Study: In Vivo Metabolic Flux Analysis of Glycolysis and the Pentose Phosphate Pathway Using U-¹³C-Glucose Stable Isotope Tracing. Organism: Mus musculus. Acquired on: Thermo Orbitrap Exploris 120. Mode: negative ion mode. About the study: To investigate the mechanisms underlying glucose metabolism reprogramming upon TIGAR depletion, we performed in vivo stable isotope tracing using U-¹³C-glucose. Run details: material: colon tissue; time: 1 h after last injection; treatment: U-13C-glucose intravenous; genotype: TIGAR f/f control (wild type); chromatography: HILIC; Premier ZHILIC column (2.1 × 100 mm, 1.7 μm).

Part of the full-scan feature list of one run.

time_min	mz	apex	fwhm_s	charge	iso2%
6.25	147.030	3.0e5	36	-	-
6.25	862.028	1.7e5	3	1	-
6.25	620.020	1.6e6	3	1	6
6.25	96.970	7.4e5	4	-	-
6.25	129.019	6.7e5	3	-	-
6.25	780.024	3.0e5	2	1	-
6.25	82.453	2.0e5	1	-	-
6.26	395.088	7.4e5	4	1	5
6.26	168.989	3.2e5	14	-	-
6.27	165.040	1.0e6	7	-	-
6.27	313.004	3.1e5	7	-	-
6.27	88.040	1.9e5	2	-	-
6.27	196.895	9.9e5	2	-	-
6.27	284.911	5.8e5	5	1	-
6.27	251.962	2.1e5	3	-	-
6.27	602.907	2.1e5	3	-	-
6.27	564.952	8.4e5	4	1	14
6.27	493.946	4.7e5	3	2	-
6.27	111.020	2.6e5	5	-	-
6.27	486.975	2.1e5	4	-	-
6.27	966.929	2.0e5	2	1	-
6.28	542.928	1.5e6	3	1	4
6.28	524.917	3.0e5	3	1	-
6.28	487.978	1.8e5	3	1	-
6.28	602.922	1.7e5	4	-	-
6.28	96.960	1.1e6	3	-	-
6.28	89.024	5.9e5	1	-	-
6.28	201.025	4.9e5	6	-	-
6.28	526.925	4.2e5	4	-	-
6.28	542.900	3.9e5	3	-	-
6.28	184.955	2.9e5	3	-	-
6.28	580.929	2.7e5	3	-	-
6.28	293.997	2.6e5	9	1	97
6.28	174.937	1.9e5	5	-	-
6.28	501.935	1.9e5	3	-	-
6.28	380.052	1.9e5	2	-	-
6.29	520.917	1.0e6	4	1	-
6.29	381.048	5.7e5	3	1	-
6.29	274.872	3.4e5	5	-	-
6.29	323.029	2.0e5	4	-	-
